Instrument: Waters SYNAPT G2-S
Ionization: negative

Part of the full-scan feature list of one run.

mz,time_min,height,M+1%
312.0070,14.78,5.4e2,-
902.5646,14.78,5.4e2,83
334.0084,14.78,5.2e2,-
239.0587,14.78,4.6e2,-
401.0382,14.78,4.4e2,-
864.5240,14.78,4.3e2,-
821.5197,14.78,4.2e2,-
421.1350,14.78,4.2e2,-
754.5393,14.78,3.8e2,-
329.9968,14.78,3.6e2,-
514.2812,14.78,3.5e2,-
458.1869,14.78,3.4e2,-
183.0114,14.78,3.2e2,-
379.1548,14.81,5.6e2,-
697.0459,14.81,5.5e2,-
898.5563,14.81,5.2e2,-
418.0846,14.81,4.1e2,-
735.1122,14.81,3.7e2,-
347.1506,14.81,3.5e2,-
1056.7230,14.84,8.6e2,74
947.4884,14.84,6.7e2,-
789.6058,14.84,6.6e2,-
377.1599,14.84,6.1e2,-
225.0254,14.84,5.8e2,-
793.4966,14.84,5.7e2,-
278.1684,14.84,5.0e2,-
770.5592,14.84,4.8e2,-
1005.4143,14.84,4.7e2,-
492.9883,14.84,3.5e2,-
769.5425,14.88,8.4e2,-
313.1637,14.88,6.7e2,-
748.4882,14.88,5.5e2,-
943.5453,14.88,5.0e2,-
844.5419,14.88,4.7e2,-
962.5314,14.88,4.6e2,-
437.2666,14.88,4.0e2,-
297.2425,14.88,3.6e2,-
926.4768,14.93,8.3e2,74
304.0771,14.93,6.2e2,-
774.5056,14.93,6.2e2,-
546.9574,14.93,5.6e2,-
537.0113,14.93,5.1e2,-
551.0295,14.93,4.3e2,-
255.2320,14.93,4.1e2,-
870.5398,14.93,3.9e2,-
873.5665,14.93,3.1e2,-
925.4962,14.96,6.6e2,-
910.5160,14.96,6.6e2,50
316.0013,14.96,6.2e2,-
901.5746,14.96,5.6e2,-
834.5316,14.96,5.4e2,-
1033.0669,14.96,5.0e2,-
489.3914,15.00,7.8e2,-
503.2328,15.00,4.6e2,-
166.9923,15.00,3.8e2,-
750.5256,15.00,3.7e2,-
896.5947,15.00,3.3e2,-
323.0124,15.03,8.9e2,-
920.5577,15.03,8.4e2,46
541.2679,15.03,8.3e2,-
876.5009,15.03,7.4e2,-
719.5677,15.03,7.2e2,-
553.3210,15.03,7.1e2,-
390.2663,15.03,6.7e2,-
966.4711,15.03,6.3e2,-
415.0557,15.03,6.0e2,-
868.5635,15.03,5.6e2,85
746.5569,15.03,5.0e2,-
513.3071,15.03,4.9e2,-
794.5022,15.03,4.8e2,-
775.4503,15.03,4.6e2,-
362.9989,15.03,4.6e2,-
760.6158,15.03,4.2e2,-
414.2671,15.03,3.8e2,-
280.0206,15.03,3.3e2,-
320.9978,15.03,3.3e2,-
965.4208,15.06,9.0e2,-
870.5793,15.06,8.2e2,45
288.0064,15.06,7.9e2,-
814.5589,15.06,7.2e2,-
869.5219,15.06,4.5e2,-
581.3849,15.06,4.5e2,-
963.5342,15.06,3.4e2,-
900.5663,15.10,8.0e2,-
872.5607,15.10,5.2e2,-
467.3104,15.10,4.4e2,-
321.0161,15.10,4.0e2,-
807.5935,15.10,3.9e2,-
804.4758,15.15,9.2e2,43
338.0033,15.15,6.4e2,-
860.5298,15.15,5.1e2,-
807.0752,15.15,4.9e2,-
830.4915,15.18,9.0e2,71
450.3133,15.18,7.7e2,-
118.9269,15.18,4.1e2,-
755.4546,15.18,3.5e2,-
864.5715,15.22,4.7e2,-
534.9982,15.22,4.6e2,-
533.2379,15.25,7.8e2,-
923.4884,15.25,6.2e2,-
149.0088,15.25,5.8e2,-
815.4822,15.25,5.7e2,-
303.2319,15.25,5.0e2,-
290.0616,15.25,4.8e2,-
235.0104,15.25,4.7e2,-
868.5552,15.25,4.5e2,-
479.3075,15.25,4.5e2,-
712.0358,15.25,4.3e2,-
812.5390,15.25,4.1e2,-
862.4276,15.25,3.4e2,-
480.0431,15.25,3.2e2,-
862.5530,15.28,6.9e2,79
843.5111,15.28,6.6e2,62
842.5035,15.28,6.6e2,-
387.0244,15.28,5.7e2,-
149.9947,15.28,5.0e2,-
770.5659,15.28,4.7e2,-
423.0053,15.28,4.7e2,-
881.4131,15.28,4.6e2,-
577.1146,15.28,4.3e2,-
518.0775,15.28,3.2e2,-
836.6151,15.32,7.0e2,-
897.4720,15.32,5.9e2,-
457.1852,15.32,5.3e2,-
306.9811,15.32,4.5e2,-
877.6547,15.32,4.3e2,-
349.0284,15.32,3.3e2,-
192.9894,15.37,8.7e2,-
467.3050,15.37,6.7e2,-
421.1874,15.37,6.6e2,-
262.9931,15.37,6.0e2,-
903.5156,15.37,5.1e2,-
902.5115,15.37,5.1e2,-
922.4863,15.40,9.1e2,-
841.4949,15.40,9.0e2,-
625.1852,15.40,7.6e2,-
273.0159,15.40,6.9e2,-
806.5722,15.40,6.5e2,-
481.1817,15.40,5.9e2,-
840.5235,15.40,5.7e2,-
266.9857,15.40,5.3e2,-
533.2903,15.40,5.1e2,-
463.2861,15.40,4.4e2,-
455.0113,15.40,4.3e2,-
597.0527,15.40,4.0e2,-
777.5187,15.40,3.9e2,-
910.5142,15.40,3.6e2,-
831.5898,15.44,9.0e2,-
841.5286,15.44,8.9e2,63
465.2123,15.44,8.6e2,-
745.4988,15.44,8.4e2,-
814.5144,15.44,7.0e2,35
769.4976,15.44,5.7e2,70
537.3172,15.44,5.3e2,-
483.2708,15.44,5.2e2,-
373.0089,15.44,5.0e2,-
950.4732,15.44,4.6e2,-
515.0485,15.44,4.2e2,-
358.9936,15.44,4.0e2,-
220.9425,15.44,3.9e2,-
867.5472,15.44,3.8e2,-
371.1859,15.44,3.7e2,-
821.5226,15.44,3.6e2,-
569.0204,15.44,3.4e2,-
625.3336,15.44,3.1e2,-
833.5127,15.47,9.2e2,-
522.9988,15.47,8.9e2,-
444.9709,15.47,8.9e2,-
270.9398,15.47,7.5e2,-
473.0019,15.47,7.5e2,-
414.9209,15.47,7.2e2,-
130.9931,15.47,6.9e2,-
376.9835,15.47,6.9e2,-
713.0220,15.47,6.1e2,-
286.9913,15.47,5.5e2,-
619.2845,15.47,5.2e2,-
526.9716,15.47,5.1e2,-
401.0415,15.47,4.8e2,-
356.9774,15.47,4.8e2,-
986.5304,15.47,4.7e2,-
537.0148,15.47,4.6e2,-
458.9851,15.47,4.3e2,-
487.0174,15.47,4.1e2,-
200.9953,15.47,3.7e2,-
291.0055,15.47,3.7e2,-
257.0022,15.50,8.0e2,-
856.5044,15.50,7.9e2,-
337.2039,15.50,7.4e2,-
855.4958,15.50,7.1e2,-
887.2372,15.50,6.7e2,-
86.9865,15.50,6.1e2,-
241.0109,15.50,5.5e2,-
627.3476,15.50,5.2e2,-
440.9958,15.50,4.5e2,-
807.2196,15.50,3.5e2,-
180.9724,15.56,8.9e2,-
585.3022,15.56,6.9e2,-
419.2547,15.56,6.0e2,-
279.9843,15.56,5.6e2,-
321.2192,15.56,5.5e2,-
118.9922,15.56,5.3e2,-
283.2640,15.56,4.7e2,-
872.4668,15.56,4.4e2,-
835.5244,15.59,9.2e2,-
716.5164,15.59,8.7e2,-
599.3515,15.59,8.7e2,-
621.3310,15.59,8.6e2,-
853.5652,15.59,7.8e2,-
747.5609,15.59,6.4e2,-
854.4924,15.59,6.2e2,-
643.3160,15.59,6.1e2,-
780.4790,15.59,5.6e2,-
155.9521,15.62,4.9e2,-
828.4818,15.62,4.8e2,-
532.2321,15.66,9.0e2,39
623.3474,15.66,8.6e2,45
328.9016,15.66,7.0e2,-
574.2790,15.66,6.3e2,-
769.2284,15.66,5.1e2,-
260.9164,15.66,4.4e2,-
573.3286,15.69,9.2e2,-
102.9337,15.69,8.0e2,-
129.9365,15.69,4.7e2,-
176.8599,15.69,4.6e2,-
262.9093,15.69,4.6e2,-
476.8322,15.69,3.4e2,-
409.2363,15.72,9.1e2,-
132.8681,15.72,8.8e2,-
390.8734,15.72,7.4e2,-
319.8878,15.72,7.0e2,-
683.2709,15.72,5.4e2,-
608.2491,15.72,4.6e2,-
189.9316,15.72,4.4e2,-
624.2208,15.72,3.8e2,-
339.1984,15.78,6.7e2,31
435.2488,15.78,4.9e2,-
399.9524,15.81,7.2e2,-
349.2065,15.81,5.6e2,-
86.9862,15.81,4.9e2,-
574.3329,15.81,3.7e2,-
617.3528,15.84,9.3e2,53
162.9825,15.84,9.2e2,-
625.3048,15.84,6.4e2,-
661.3794,15.84,5.0e2,-
349.2029,15.84,4.3e2,-
705.4032,15.84,3.7e2,-
473.0003,15.84,3.6e2,-
136.9834,15.85,6.3e2,-
430.9547,15.85,4.8e2,-
191.9452,15.85,3.1e2,-
297.9558,15.86,7.0e2,-
157.9312,15.86,4.3e2,-
231.9310,15.86,4.1e2,-
595.3138,15.86,4.1e2,-
159.0073,15.86,3.8e2,-
526.3058,15.86,3.6e2,-
364.9237,15.86,3.3e2,-
154.9739,15.90,8.1e2,-
186.9791,15.90,4.8e2,-
187.9417,15.90,4.7e2,-
287.0343,15.90,3.8e2,-
339.9123,15.90,3.5e2,-
304.9647,15.90,3.3e2,-
164.9274,15.93,5.7e2,-
135.9706,15.93,3.8e2,-
270.9389,15.93,3.8e2,-
250.9902,15.93,3.3e2,-
444.9704,15.94,8.6e2,-
317.6383,15.94,7.4e2,-
344.9778,15.94,4.8e2,-
408.9898,15.95,6.0e2,-
414.9205,15.95,3.6e2,-
200.9954,16.00,4.3e2,-
312.6334,16.00,3.9e2,-
596.2390,16.04,5.3e2,-
324.8635,16.04,4.3e2,-
145.9418,16.04,3.2e2,-
295.6086,16.06,7.5e2,49
260.8801,16.06,4.8e2,-
317.1346,16.06,4.1e2,-
228.9594,16.06,3.5e2,-
396.8864,16.06,3.3e2,-
439.8324,16.06,3.1e2,-
312.8737,16.09,8.8e2,-
498.2872,16.09,6.5e2,-
256.9549,16.09,6.4e2,-
262.8788,16.09,3.9e2,-
186.8740,16.09,3.3e2,-
308.8623,16.12,7.2e2,-
316.6312,16.12,6.0e2,-
596.2327,16.12,5.0e2,-
338.8387,16.12,3.8e2,-
540.8177,16.15,5.9e2,-
576.7293,16.15,5.9e2,-
303.8605,16.15,5.0e2,-
317.6414,16.15,3.2e2,-
218.8684,16.20,5.4e2,-
618.2167,16.20,5.4e2,-
648.1532,16.20,4.7e2,-
290.1176,16.20,4.5e2,-
430.8044,16.20,3.6e2,-
371.8475,16.20,3.6e2,-
310.8587,16.21,5.2e2,-
648.1609,16.21,4.9e2,-
341.0068,16.21,4.9e2,-
466.8154,16.21,4.4e2,-
576.7360,16.21,4.2e2,-
644.7224,16.21,3.8e2,-
335.8607,16.21,3.7e2,-
667.3070,16.21,3.4e2,-
340.8550,16.24,4.5e2,-
341.8336,16.24,4.4e2,-
296.8448,16.24,4.1e2,-
180.8997,16.26,5.7e2,-
151.9148,16.26,4.5e2,-
508.7457,16.26,4.2e2,-
498.7905,16.26,3.9e2,-
305.6260,16.26,3.8e2,-
290.8881,16.26,3.2e2,-
476.7740,16.27,9.0e2,-
276.8951,16.27,5.1e2,-
250.8399,16.27,4.7e2,-
192.9101,16.27,4.1e2,-
474.7776,16.27,3.2e2,-
196.9207,16.27,6.9e2,-
544.7954,16.27,5.8e2,-
188.9491,16.27,4.3e2,-
408.7866,16.27,3.9e2,-
404.8433,16.27,3.6e2,-
407.8268,16.27,3.2e2,-
136.9835,16.28,4.2e2,-
324.9216,16.28,3.9e2,-
188.9482,16.28,3.8e2,-
716.1448,16.28,3.8e2,-
560.7585,16.30,3.2e2,-
456.8591,16.32,6.7e2,-
182.9545,16.32,5.1e2,-
132.9049,16.32,3.7e2,-
334.8780,16.32,3.2e2,-
684.2065,16.32,6.1e2,-
188.9326,16.32,4.3e2,-
134.9878,16.32,3.9e2,-
307.8545,16.32,3.6e2,-
524.8453,16.32,3.5e2,-
410.8217,16.32,3.2e2,-
191.9299,16.32,3.7e2,-
162.8924,16.32,3.4e2,-
392.8488,16.34,5.2e2,-
346.0545,16.34,4.5e2,-
534.8378,16.34,3.8e2,-
148.9200,16.34,3.5e2,-
144.9592,16.34,3.4e2,-
540.8198,16.35,5.6e2,-
388.8729,16.35,4.4e2,-
394.7873,16.35,3.2e2,-
224.9123,16.35,3.5e2,-
439.8322,16.36,4.6e2,-
192.9310,16.36,3.8e2,-
600.2267,16.36,8.6e2,-
184.8763,16.36,7.2e2,-
322.8864,16.36,4.9e2,-
228.8922,16.36,4.4e2,-
260.9186,16.36,3.8e2,-
528.8224,16.37,5.2e2,-
618.2191,16.37,3.9e2,-
172.8636,16.37,3.5e2,-
596.2418,16.37,3.5e2,-
358.8742,16.40,7.2e2,-
156.9551,16.40,3.8e2,-
195.9053,16.42,4.7e2,-
612.7810,16.42,4.3e2,-
384.9337,16.42,7.4e2,-
339.9109,16.42,3.2e2,-
608.8077,16.43,3.4e2,-
396.8899,16.43,4.8e2,-
379.8200,16.43,3.9e2,-
498.7891,16.43,3.4e2,-
136.8626,16.44,6.1e2,-
330.8986,16.44,3.6e2,-
599.3177,16.44,7.4e2,-
444.8712,16.44,3.6e2,-
332.8770,16.44,3.2e2,-
324.8626,16.44,5.8e2,-
362.8732,16.45,3.5e2,-
256.9538,16.45,4.1e2,-
443.8295,16.46,3.4e2,-
578.2451,16.46,4.6e2,-
566.7753,16.46,3.2e2,-
274.8851,16.48,3.1e2,-
295.6075,16.48,5.8e2,-
195.9089,16.48,3.7e2,-
342.8368,16.48,3.4e2,-
162.8927,16.49,5.9e2,-
230.9556,16.51,5.4e2,-
316.8709,16.51,3.3e2,-
396.8924,16.52,6.4e2,-
456.8584,16.52,5.3e2,-
136.8631,16.52,3.6e2,-
534.8398,16.52,8.0e2,-
262.8575,16.52,4.6e2,-
